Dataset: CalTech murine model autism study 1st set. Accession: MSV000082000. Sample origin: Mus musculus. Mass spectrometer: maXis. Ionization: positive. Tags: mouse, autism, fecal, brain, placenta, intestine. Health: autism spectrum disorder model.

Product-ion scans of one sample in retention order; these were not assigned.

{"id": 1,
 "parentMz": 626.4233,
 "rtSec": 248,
 "mz_values": [626.4268,298.2147,623.0386,216.1375,115.0868,412.3110,227.1771,411.2988,623.2997,301.0785,608.4208,171.1064,399.2702,286.0770,590.1824,609.4052,185.1281,269.1566],
 "intensity_values": [999,133,124,106,98,97,93,71,69,64,59,57,56,54,52,52,51,51]}

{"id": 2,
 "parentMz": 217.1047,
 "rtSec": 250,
 "mz_values": [217.1030,150.9691,123.0822,149.0141],
 "intensity_values": [999,105,102,98]}

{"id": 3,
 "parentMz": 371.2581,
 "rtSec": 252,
 "mz_values": [353.2508,371.2591,245.1537,354.2469,143.0888,369.2416,239.1827,187.1491,101.0565,353.0439,183.1147,199.1465,315.1665,317.2075,207.1352,339.2272,357.2392,299.2058],
 "intensity_values": [999,854,333,262,245,185,176,165,148,140,134,134,125,125,117,111,111,108]}

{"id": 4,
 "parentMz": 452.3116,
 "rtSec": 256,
 "mz_values": [452.3092,156.0752,406.3068,144.0991,110.0699,145.0267,450.3050,408.3330,206.0884,364.1859,449.3255,147.1181,327.8736,313.1594,341.2448,359.1545,450.2655,414.3167],
 "intensity_values": [999,107,95,76,60,51,43,40,36,35,35,34,32,31,30,30,29,27]}

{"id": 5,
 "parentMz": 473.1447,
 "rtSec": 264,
 "mz_values": [269.0799,473.1393,270.0829,471.3571,175.1187,226.0600,458.2804,459.8848,470.3058,175.1435,471.2339,189.1624,295.0894,253.2026,455.3270,359.1956,159.1194,227.1183],
 "intensity_values": [999,143,104,91,68,66,65,65,65,59,59,57,57,56,55,54,52,51]}

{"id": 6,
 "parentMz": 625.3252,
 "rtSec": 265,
 "mz_values": [622.0252,309.1807,148.0773,291.1706,166.0856,625.3262,623.0286,184.0985,126.0923,273.1571,245.9358,289.1646,181.0530,138.0952,149.0772,393.9775,311.1830,569.1439],
 "intensity_values": [999,467,384,380,283,277,274,251,174,161,156,144,126,111,107,101,92,88]}

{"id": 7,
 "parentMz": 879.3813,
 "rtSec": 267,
 "mz_values": [177.0568,323.0886,439.1814,879.3835,178.0599,145.0275,615.2329,616.2326,248.1254,411.1844,440.1991,187.0540,460.1901,485.3494,298.0997,444.0567,485.2943,587.2387],
 "intensity_values": [999,929,708,585,379,335,266,209,183,183,183,168,152,152,145,139,139,139]}

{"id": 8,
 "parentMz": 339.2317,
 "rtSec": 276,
 "mz_values": [339.2280,257.1537,321.2236,169.1024,177.0543,195.1165,239.1405,237.1638,297.8253,135.1185,272.1671,279.1714,183.1222,297.1808,337.1018,232.1396,178.0625,155.0823],
 "intensity_values": [999,547,482,350,305,271,234,219,219,215,207,207,192,185,185,177,173,170]}

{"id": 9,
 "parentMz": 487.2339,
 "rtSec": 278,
 "mz_values": [371.2577,353.2439,372.2596,389.2680,171.1141,335.2332,119.0845,155.0874,175.1471,185.1267,362.1175,390.2691,159.1192,257.1532,354.2589,215.1407,301.1859,299.1977],
 "intensity_values": [999,215,215,133,81,60,52,49,48,44,42,40,37,37,35,33,33,31]}

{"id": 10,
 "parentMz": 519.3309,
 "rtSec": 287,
 "mz_values": [501.3247,519.3355,483.3120,147.1173,187.1469,197.1343,173.1335,119.0860,265.2072,215.1764,183.1160,435.2865,151.1136,233.1511,96.0560,227.1414,145.0637,503.3200],
 "intensity_values": [999,747,723,352,328,304,260,252,236,212,208,204,196,196,192,188,180,176]}

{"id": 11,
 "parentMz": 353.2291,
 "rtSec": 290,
 "mz_values": [353.2289,337.2701,123.0839,198.1437,274.2138,155.1035,298.1300,252.1526,191.1638,137.0908,175.1158,211.1458,269.0528,124.1661,159.1017,265.1300,297.1844,114.0661],
 "intensity_values": [999,62,53,48,47,44,43,42,41,39,39,38,36,35,35,35,35,33]}

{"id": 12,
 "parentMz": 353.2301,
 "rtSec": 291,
 "mz_values": [353.2261,145.1006,171.1145,328.1024,179.1105,229.1053,224.0715,182.1168,197.1326,281.1546,331.1801,87.0428,301.2245,123.0791,294.9334,338.1499,120.0623,83.0852],
 "intensity_values": [999,94,84,76,73,65,62,58,58,58,58,55,53,52,52,52,50,49]}

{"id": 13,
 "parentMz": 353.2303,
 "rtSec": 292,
 "mz_values": [353.2290,254.1369,336.2416,351.2393,325.8769,213.0916,277.2039,351.1819,145.1045,250.2081,159.1182,163.1487,289.1607,269.1506,331.1667,219.1316,95.0798,157.0949],
 "intensity_values": [999,134,131,100,95,93,90,90,88,88,85,85,85,82,82,80,77,77]}

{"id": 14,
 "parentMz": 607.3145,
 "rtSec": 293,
 "mz_values": [166.0854,607.3117,291.1695,148.0774,299.1385,464.2148,605.2914,569.2432,480.2060,462.2011,273.1696,588.2876,167.0883,587.2868,239.1206,452.2172,357.1324,589.3093],
 "intensity_values": [999,693,371,333,266,237,194,156,118,116,112,112,110,110,107,107,103,98]}

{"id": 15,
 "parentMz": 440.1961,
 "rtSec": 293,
 "mz_values": [177.0545,145.0292,95.0867,121.1009,249.1992,187.1519,438.1504,202.1203,294.0889,307.0912,438.3027,429.2234,169.0944,181.1070,259.0821,369.2368,429.7639,134.0377],
 "intensity_values": [999,212,147,147,136,130,122,113,108,108,108,93,91,91,91,91,91,88]}

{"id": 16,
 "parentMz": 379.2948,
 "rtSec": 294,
 "mz_values": [379.2986,341.2448,359.2524,344.2552,323.2350,342.2476,377.2685,360.2573,160.1198,362.2698,107.0868,158.0932,280.2089,361.2862,215.1416,163.1086,195.1180,263.2050],
 "intensity_values": [999,286,129,98,86,82,82,81,74,73,66,64,62,62,55,54,51,51]}

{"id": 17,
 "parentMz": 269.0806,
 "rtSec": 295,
 "mz_values": [269.0836,253.0480,254.0576,147.1148,247.1291,163.1089,196.0769,249.1266,170.0673,177.1247,178.0328,217.1151,224.1233,219.0670,222.0702,237.0490,169.0746,234.0939],
 "intensity_values": [999,161,143,128,128,107,107,92,89,89,89,86,86,83,83,83,81,78]}

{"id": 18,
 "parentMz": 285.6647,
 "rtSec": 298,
 "mz_values": [224.1240,233.1296,272.1560,215.1204,260.1471,263.1497,242.1349,225.1214,251.1432,243.1392,185.0912,231.0847,197.1026,271.1266,199.0613,160.0282,234.1335,159.1150],
 "intensity_values": [999,611,562,559,552,445,366,222,217,181,159,159,149,149,147,144,134,132]}

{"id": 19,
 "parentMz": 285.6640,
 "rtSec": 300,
 "mz_values": [242.1365,251.1413,260.1458,224.1238,215.1238,233.1297,263.1511,274.1481,181.0990,262.8704,272.1594,183.0237,245.1936,261.1427,163.0678,197.0523,217.1216,254.0506],
 "intensity_values": [999,568,563,389,324,312,290,179,175,171,171,166,166,166,154,154,154,154]}

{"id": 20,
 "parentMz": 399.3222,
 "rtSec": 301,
 "mz_values": [381.3126,363.3044,382.3198,364.3064,399.3220,334.2759,147.0788,316.2566,397.2596,145.1033,264.0833,346.2834,109.1076,377.6710,338.1801,97.0677,379.2913,121.1050],
 "intensity_values": [999,334,191,172,148,140,88,82,72,56,55,53,50,50,49,47,46,44]}

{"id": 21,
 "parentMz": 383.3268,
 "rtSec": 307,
 "mz_values": [365.3138,348.2909,366.3193,383.3279,349.2925,330.2762,350.2972,367.3219,169.0954],
 "intensity_values": [999,449,299,270,104,29,26,24,20]}

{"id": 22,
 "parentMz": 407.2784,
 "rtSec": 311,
 "mz_values": [389.2695,353.2449,407.2802,371.2588,213.1615,335.2321,197.1317,390.2723,372.2637,307.2418,354.2538,147.1154,391.2718,225.1593,231.1691,199.1505,387.2296,175.1142],
 "intensity_values": [999,939,865,837,226,226,224,220,216,207,163,147,147,134,132,113,113,107]}

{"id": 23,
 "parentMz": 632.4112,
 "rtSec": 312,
 "mz_values": [632.4100,447.2415,448.2452,429.2310,355.2625,465.2589,449.2321,373.2719,411.2223,623.9067,119.0836,446.7745,605.3986,337.2533,614.4065,199.1404,630.3584,612.3903],
 "intensity_values": [999,312,149,126,124,85,60,54,45,44,42,41,40,39,39,36,35,34]}

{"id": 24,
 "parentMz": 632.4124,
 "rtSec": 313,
 "mz_values": [632.4113,447.2428,429.2268,355.2609,465.2544,492.2297,177.0573,411.2287,337.2453,392.2987,605.9148,618.3621,630.3977,391.2217,429.1783,391.2868,622.3948,432.1918],
 "intensity_values": [999,302,187,168,108,104,77,75,74,73,70,67,64,62,60,57,55,53]}

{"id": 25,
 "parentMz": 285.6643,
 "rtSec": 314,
 "mz_values": [224.1272,233.1319,272.1576,215.1162,263.1551,260.1454,251.1418,242.1307,269.1064,165.0933,225.1497,182.0951,267.1941,283.1212,224.2427,159.1177,183.0841,178.1004],
 "intensity_values": [999,833,705,518,485,357,286,253,216,207,207,195,182,170,158,153,149,145]}

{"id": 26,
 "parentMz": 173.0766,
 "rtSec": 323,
 "mz_values": [173.0776,167.9827,130.0884,131.9737,132.0049,149.9364,84.9594,150.9217],
 "intensity_values": [999,121,109,106,102,102,90,90]}

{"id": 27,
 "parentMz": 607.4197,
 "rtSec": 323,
 "mz_values": [439.3556,457.3624,440.3599,458.3687,203.1811,421.3462,161.1318,293.1874,215.1761,291.1674,175.1502,177.1628,207.1741,189.1614,150.0900,205.1562,422.3567,219.1757],
 "intensity_values": [999,825,450,429,404,400,397,397,322,315,276,259,259,251,244,223,223,213]}

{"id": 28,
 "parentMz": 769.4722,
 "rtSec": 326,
 "mz_values": [457.3690,439.3578,440.3566,381.3152,163.0568,243.2098,421.3411,207.1799,458.3674,115.0404,175.1499,135.1169,205.1563,145.0454,233.1908,441.3686,137.1310,208.1759],
 "intensity_values": [999,648,565,359,355,343,330,322,310,277,268,264,244,210,210,194,190,178]}

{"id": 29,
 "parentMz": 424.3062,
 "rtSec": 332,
 "mz_values": [371.2577,424.3120,389.2644,372.2632,161.1292,353.2484,373.2715,363.2665,221.1494,259.1625,405.2603,335.2439,293.2106,374.3117,298.1696,289.1059,407.2847,179.1778],
 "intensity_values": [999,824,533,403,363,296,278,242,233,215,206,202,197,188,175,166,166,161]}

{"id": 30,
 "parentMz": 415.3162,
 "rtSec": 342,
 "mz_values": [413.3050,415.3153,95.0863,397.3147,395.2936,202.1312,370.1780,276.1641,155.0830,337.2483,349.8703,167.0803,285.0768,123.0737,163.1528,197.1264,210.1478,85.0273],
 "intensity_values": [999,371,341,329,293,263,263,215,203,203,203,197,197,191,185,185,180,174]}

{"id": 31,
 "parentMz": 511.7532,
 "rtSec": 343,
 "mz_values": [500.2451,500.7492,501.2495,481.0908,482.0916,425.0985,185.0126,279.0420,237.0234,491.2445,175.1503,280.0443,500.6931,502.7522,187.1487,335.0289,137.1297,501.7387],
 "intensity_values": [999,565,229,150,107,101,87,73,64,57,55,48,47,46,45,45,41,35]}

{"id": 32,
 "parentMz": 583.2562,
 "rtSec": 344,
 "mz_values": [583.2584,297.1238,298.1249,299.1339,227.1172,195.0898,283.1019,580.3658,251.1156,185.1329,262.1084,269.1360,509.2221,258.1309,402.2788,507.7741,252.1223,400.1859],
 "intensity_values": [999,980,397,98,87,85,84,82,76,74,68,68,67,62,62,62,59,59]}

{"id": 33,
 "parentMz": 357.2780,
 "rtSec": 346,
 "mz_values": [357.2741,355.2503,213.1653,187.1511,203.1774,165.1258,341.2505,159.1168,341.1580,189.1665,231.2214,235.1690,163.0741,129.0717,175.1106,175.1436,195.1236,261.1862],
 "intensity_values": [999,825,200,196,196,191,187,183,170,162,157,153,149,140,140,140,136,136]}

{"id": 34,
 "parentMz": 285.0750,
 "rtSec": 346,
 "mz_values": [285.0744,237.2184,283.2338,189.1639,133.1053,178.1288,135.1165,173.1284,184.0769,240.2315,265.2251,153.9885,254.0450,283.0813,267.1517,264.1255,270.0243,282.0339],
 "intensity_values": [999,125,109,96,92,92,86,86,86,86,86,82,82,82,79,76,76,76]}

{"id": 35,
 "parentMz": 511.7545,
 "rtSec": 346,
 "mz_values": [500.2431,279.0409,81.0704,500.7480,395.3251,312.1514,171.1150,508.3557,137.1326,396.3234,233.1987,296.0411,310.1765,473.1721,231.1694,184.0732,423.3340,495.1754],
 "intensity_values": [999,212,197,197,185,166,163,163,155,155,136,136,136,136,132,129,129,129]}

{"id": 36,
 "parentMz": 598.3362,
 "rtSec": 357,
 "mz_values": [208.0589,162.0542,190.0483,209.0675,598.3383,163.0583,457.2594,575.2927,596.3663,147.0661,146.0576,410.7203,356.2680,421.6726,159.1176,547.3149,595.2980,529.2820],
 "intensity_values": [999,818,290,152,72,60,52,44,39,38,34,30,29,27,27,27,26,25]}

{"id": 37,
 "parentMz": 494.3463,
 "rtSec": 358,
 "mz_values": [494.3502,123.0442,492.3114,187.1129,271.1953,149.0955,85.0308,448.0147,333.2410,456.3290,492.3769,473.3596,474.2651,406.2286,403.1694,339.1724,123.9169,201.1665],
 "intensity_values": [999,318,258,254,201,193,189,177,169,169,169,165,153,149,145,137,133,133]}

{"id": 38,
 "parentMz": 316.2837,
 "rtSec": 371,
 "mz_values": [316.2856,280.2635,298.2728,299.2800,287.0993,280.1317,121.0629,246.1317,283.3220,105.0661,268.2682,210.0054,84.0766,99.0790,222.1608,250.2492,238.2495,297.0323],
 "intensity_values": [999,220,113,71,57,53,49,49,46,43,42,40,38,38,36,36,35,35]}

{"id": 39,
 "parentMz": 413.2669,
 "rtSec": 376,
 "mz_values": [413.2666,143.0971,397.3294,377.2715,112.0847,389.3454,88.1089,325.2887,404.2216,396.2224,257.2342,175.1592,387.8551,163.1446,255.1765,411.2678,159.1134,210.1358],
 "intensity_values": [999,272,195,164,147,147,143,143,143,138,130,125,125,121,117,117,112,112]}

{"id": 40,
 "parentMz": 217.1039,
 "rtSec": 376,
 "mz_values": [217.1055,163.1968,208.1196,203.1098,159.1214,173.9852,150.9668,198.0480,145.1012,204.0330],
 "intensity_values": [999,177,147,142,71,71,63,60,49,33]}

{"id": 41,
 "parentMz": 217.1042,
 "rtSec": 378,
 "mz_values": [217.1039,176.1001,153.0912,188.0699,192.7786,208.1257,125.0135,199.0687,129.9886,203.8692,132.9560,168.9979,205.2160,101.0536,191.9913,151.8928],
 "intensity_values": [999,118,89,89,86,81,75,70,67,64,54,54,54,51,48,46]}

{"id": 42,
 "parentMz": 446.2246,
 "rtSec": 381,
 "mz_values": [446.2247,177.0040,444.2607,109.0268,253.2007,219.1429,119.0906,359.2097,133.1020,147.1189,313.2087,187.0567,122.1046,229.0703,255.1463,216.1830,300.2308,380.2075],
 "intensity_values": [999,347,241,218,212,169,165,165,152,139,139,132,126,122,112,109,109,109]}

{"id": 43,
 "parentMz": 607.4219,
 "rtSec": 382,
 "mz_values": [457.3696,439.3547,421.3458,440.3582,201.1655,458.3629,441.3646,203.1865,161.1315,604.3798,222.1300,187.1445,410.3696,231.1736,558.2084,189.1638,589.4191,190.1650],
 "intensity_values": [999,811,578,412,403,372,367,300,255,251,229,220,220,215,206,197,188,184]}

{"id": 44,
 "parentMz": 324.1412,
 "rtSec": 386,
 "mz_values": [324.1415,277.1422,123.1165,155.0307,310.6610,277.1844,265.7441,292.9257,299.0383,91.0554,239.1457,254.1474,162.1357,282.1630,156.0453,209.1108,309.1200,177.0908],
 "intensity_values": [999,668,467,431,151,144,140,140,133,126,126,122,115,101,97,90,86,83]}

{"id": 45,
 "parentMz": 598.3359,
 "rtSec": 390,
 "mz_values": [208.0606,162.0553,355.2622,335.2570,190.0507,146.0600,163.0612,209.0647,356.2599,598.3358,580.3185,577.3145,147.0697,191.0461,239.1756,197.0335,593.3433,166.0326],
 "intensity_values": [999,524,341,338,288,137,125,122,77,72,70,61,49,44,44,40,39,35]}

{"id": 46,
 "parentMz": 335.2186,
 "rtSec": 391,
 "mz_values": [335.2190,333.2065,265.7455,329.1266,299.1862,329.6601,177.0574,255.1481,187.1565,315.2181,172.1289,287.1368,301.2533,318.2510,333.2583,208.9765,218.1127,273.1663],
 "intensity_values": [999,216,130,117,114,103,94,89,78,78,72,72,72,72,72,69,69,69]}

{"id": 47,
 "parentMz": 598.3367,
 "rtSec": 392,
 "mz_values": [208.0605,162.0539,355.2607,190.0484,209.0635,580.3303,356.2680,163.0577,335.2563,245.1514,598.3429,254.1993,562.3043,191.0536,247.1629,134.0614],
 "intensity_values": [999,683,335,217,101,80,72,47,45,39,37,32,32,27,23,22]}

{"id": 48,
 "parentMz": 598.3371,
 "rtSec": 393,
 "mz_values": [208.0593,162.0542,355.2604,190.0501,356.2677,163.0566,209.0614,580.3228,273.1900,208.0195,213.1609,598.3339,337.2525,245.1503,563.3203,373.2702,209.1324,239.1802],
 "intensity_values": [999,612,392,171,60,56,54,47,46,40,36,30,29,26,25,25,24,24]}

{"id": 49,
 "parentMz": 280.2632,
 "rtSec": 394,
 "mz_values": [280.2595,97.1009,213.9511,96.0427,219.2082,145.1064,262.1168,82.0600,264.0395,112.1199,251.2547,253.0510,261.2227,199.9578,184.0662,123.0795,221.0650,208.9286],
 "intensity_values": [999,135,135,111,87,84,84,78,78,75,72,66,63,60,57,51,51,48]}

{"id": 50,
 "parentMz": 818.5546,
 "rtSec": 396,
 "mz_values": [426.2599,285.2433,427.2631,286.2438,408.2542,365.2076,216.0666,254.2471,430.2739,815.3215,426.2067,229.2150,131.0517,136.0747],
 "intensity_values": [999,473,235,92,89,49,48,27,27,22,22,21,21,20]}

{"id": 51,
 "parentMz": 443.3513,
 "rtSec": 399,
 "mz_values": [443.3532,425.3384,121.0999,149.1322,135.1172,249.1819,199.1468,441.3382,231.1658,119.0867,407.3364,235.1701,161.1346,414.3533,95.0866,189.1619,147.1176,426.3412],
 "intensity_values": [999,395,393,338,308,266,240,240,234,222,194,192,185,176,162,160,153,146]}

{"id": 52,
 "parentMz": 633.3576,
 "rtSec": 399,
 "mz_values": [633.3492,439.3633,317.0351,157.0991,312.9320,631.2009,631.4135,119.0851,148.0660,324.2205,142.0862,134.0793,189.1637,274.1115,317.1841,405.3550,120.0899,290.2172],
 "intensity_values": [999,276,176,167,163,163,163,158,158,154,149,145,145,140,140,140,136,136]}

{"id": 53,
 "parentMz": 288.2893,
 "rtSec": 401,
 "mz_values": [288.2863,270.2796,252.2649,240.2690,241.2675,95.0838,97.1008,110.1040,205.0442,267.1439,137.0690,237.1314,279.9640,81.0711,271.2783,181.0498,245.9166,181.9144],
 "intensity_values": [999,686,224,190,126,121,101,94,89,87,85,80,78,75,66,64,62,57]}

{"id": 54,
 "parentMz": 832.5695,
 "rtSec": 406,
 "mz_values": [299.2562,440.2757,300.2596,441.2818,301.2632,437.1906,216.0594,439.2728,446.1985,795.9591,268.2632,461.2180,828.5486,205.0076,207.0067,423.3443,187.1067,357.1797],
 "intensity_values": [999,577,207,173,29,27,25,25,24,23,22,22,21,21,21,21,20,20]}

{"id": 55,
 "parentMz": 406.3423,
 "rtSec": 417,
 "mz_values": [406.3423,333.3271,360.3408,362.3508,334.3298,361.3400,363.3555,345.3327,371.3081,108.0607,307.2681,335.3372,389.3137,124.0819,173.9679,346.3492,180.9726,175.1269],
 "intensity_values": [999,339,118,108,65,42,38,23,17,16,15,14,14,13,12,12,11,11]}

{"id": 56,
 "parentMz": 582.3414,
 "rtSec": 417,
 "mz_values": [192.0657,355.2624,146.0596,174.0534,356.2646,193.0691,546.3271,147.0645,155.0104,373.2697,561.3057,564.3328,213.1603,497.2897,582.3426,533.3129,199.1456,515.3061],
 "intensity_values": [999,355,327,247,134,72,65,62,52,49,48,46,46,41,38,38,35,33]}

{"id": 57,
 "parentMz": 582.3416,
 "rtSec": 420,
 "mz_values": [192.0644,146.0603,355.2625,174.0551,356.2635,193.0669,239.1782,319.2399,145.1010,254.2040,192.0300,147.0611,546.3245,255.2123,128.0491,564.3265,213.1608,337.2565],
 "intensity_values": [999,515,436,332,170,98,73,47,46,44,39,36,35,34,32,30,30,29]}

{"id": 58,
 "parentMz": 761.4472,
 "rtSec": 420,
 "mz_values": [423.3612,405.3537,141.0172,145.0507,567.4111,424.3662,127.0395,391.2418,568.4129,217.1945,191.1783,205.1581,203.1793,581.3798,163.1470,599.3857,617.4002,161.1329],
 "intensity_values": [999,433,397,356,350,346,289,216,211,188,180,177,174,155,141,138,138,135]}

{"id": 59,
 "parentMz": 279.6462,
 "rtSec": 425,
 "mz_values": [240.0974,86.0953,184.0697,95.0893,267.1269,104.1053,181.0336,252.9384,269.7046,246.9977,109.1012,154.9436,159.1178,124.9991,136.9285,181.9653,239.1980,252.2053],
 "intensity_values": [999,377,346,323,323,315,307,269,261,254,215,215,215,207,207,200,200,200]}

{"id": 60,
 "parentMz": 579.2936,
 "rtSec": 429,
 "mz_values": [155.0070,337.2707,579.2897,317.0725,549.3130,561.2733,107.0867,531.3030,119.0880,263.2419,473.1991,576.7844,425.2836,559.2894,245.2277,345.3555,430.4399,283.1123],
 "intensity_values": [999,679,259,255,243,220,204,185,181,162,162,150,147,147,143,143,143,139]}

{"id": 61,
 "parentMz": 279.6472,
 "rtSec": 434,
 "mz_values": [184.0730,240.0980,112.9890,228.9768,104.1050,198.9700,162.9468,136.9293,154.9424,210.9640,172.9543,81.0674,131.0011,124.9962,271.1402,216.9747,244.0198,258.0422],
 "intensity_values": [999,601,361,324,322,280,245,195,182,179,177,174,171,163,163,161,158,150]}

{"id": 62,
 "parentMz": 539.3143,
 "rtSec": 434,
 "mz_values": [483.2465,539.3146,104.1062,484.2484,337.2735,146.9811,337.2045,502.3263,86.0948,184.0728,473.1992,180.9564,162.9459,503.3251,502.2735,338.2770,228.9830],
 "intensity_values": [999,781,647,153,128,105,96,95,89,80,70,50,29,27,27,26,21]}

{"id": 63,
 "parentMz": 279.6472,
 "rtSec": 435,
 "mz_values": [184.0730,125.0005,228.9757,158.0379,154.9434,190.9631,271.1431,241.1052,216.9743,167.0447,131.0010,180.9559,198.9664,104.1084,162.9458,86.0941,181.0253,243.1337],
 "intensity_values": [999,188,188,185,183,146,131,122,120,118,113,109,109,107,102,92,87,87]}

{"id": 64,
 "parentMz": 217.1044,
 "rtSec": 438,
 "mz_values": [217.1080,150.9657,185.1039,133.9694,185.0868,171.0454,176.0788,152.9987,173.9863,202.0030,105.0643],
 "intensity_values": [999,126,115,107,95,83,83,79,79,63,43]}

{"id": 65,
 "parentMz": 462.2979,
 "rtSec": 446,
 "mz_values": [462.3001,290.2827,308.2895,444.2886,151.0697,425.3534,150.1023,189.1250,210.9760,285.2579,443.3290,388.2579,124.0406,325.8509,430.0696,133.0881,173.0227,414.3529],
 "intensity_values": [999,512,190,181,153,107,100,100,88,88,88,86,79,79,76,74,74,74]}

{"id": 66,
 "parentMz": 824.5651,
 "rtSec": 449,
 "mz_values": [454.2927,313.2733,455.2957,314.2775,436.2802,282.2802,216.0623,393.2410,437.2884,353.2652,456.2983],
 "intensity_values": [999,565,246,134,93,50,46,46,33,30,27]}

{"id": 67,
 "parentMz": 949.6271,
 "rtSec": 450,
 "mz_values": [496.3398,184.0731,497.3429,498.3475,518.3221,478.3312,763.4830,104.1060],
 "intensity_values": [999,320,291,54,46,37,24,24]}

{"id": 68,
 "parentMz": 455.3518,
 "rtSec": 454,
 "mz_values": [455.3548,189.1634,437.3388,313.2729,203.1798,201.1629,411.3250,409.3454,161.1311,149.0962,187.1476,175.1468,439.3230,149.1321,155.0089,207.1716,147.1161,135.1164],
 "intensity_values": [999,878,740,564,529,480,471,374,342,336,335,332,310,304,291,285,273,265]}

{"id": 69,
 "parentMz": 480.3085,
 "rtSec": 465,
 "mz_values": [480.3098,339.2874,104.1061,184.0727,462.2952,125.0005,340.2902,86.0953,308.2891,181.0238,240.1003,165.0905,155.0153,166.0676,419.2544,341.2946,311.2573,216.0659],
 "intensity_values": [999,791,731,659,208,203,125,122,111,102,75,47,42,42,42,36,31,29]}

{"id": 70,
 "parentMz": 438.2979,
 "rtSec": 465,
 "mz_values": [438.2989,266.2839,284.2993,420.2852,267.2883,155.0094,268.2907,395.2577,163.1486,266.2418,364.2706,297.2742,185.0784,436.3073,142.0238,184.0730,189.1608,201.1653],
 "intensity_values": [999,473,180,76,71,57,50,45,43,42,30,25,24,22,21,21,20,20]}

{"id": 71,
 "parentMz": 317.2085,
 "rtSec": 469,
 "mz_values": [317.2114,134.0652,233.0773,276.2698,175.0189,305.1012,96.0557,264.8960,107.0821,165.0851,285.3011,137.1318,241.1305,265.1150,239.2301,265.1339,315.2048,173.9143],
 "intensity_values": [999,106,100,100,91,88,86,83,80,77,77,74,74,74,66,66,66,63]}

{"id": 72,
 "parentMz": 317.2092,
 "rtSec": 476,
 "mz_values": [306.1918,256.0919,141.1279,130.0490,277.1502,315.6844,185.1365,203.1439,240.2241,263.1958,301.0648,199.1671,292.8816,243.1600,243.2284,276.0570,315.2745,87.0795],
 "intensity_values": [999,737,557,540,540,475,458,458,458,458,458,409,377,360,360,360,360,344]}

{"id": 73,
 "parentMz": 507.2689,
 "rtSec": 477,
 "mz_values": [184.0735,507.2668,104.1063,195.0018,124.9997,313.2733,365.3037,86.0968,492.3426,489.2580,366.3099,327.2895,137.0580,185.0783,155.0140,188.0755,258.1075,269.0396],
 "intensity_values": [999,833,738,235,155,150,105,95,88,65,62,59,57,52,50,50,48,48]}

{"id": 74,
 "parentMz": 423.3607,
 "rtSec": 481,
 "mz_values": [423.3635,201.1615,376.3416,159.1158,85.0308,405.3528,325.2729,255.2077,203.1829,401.2811,153.1232,177.1118,118.0504,155.0107,203.0594,271.2357,227.1396,243.2103],
 "intensity_values": [999,390,288,200,190,190,186,177,167,163,153,153,149,149,149,144,139,139]}
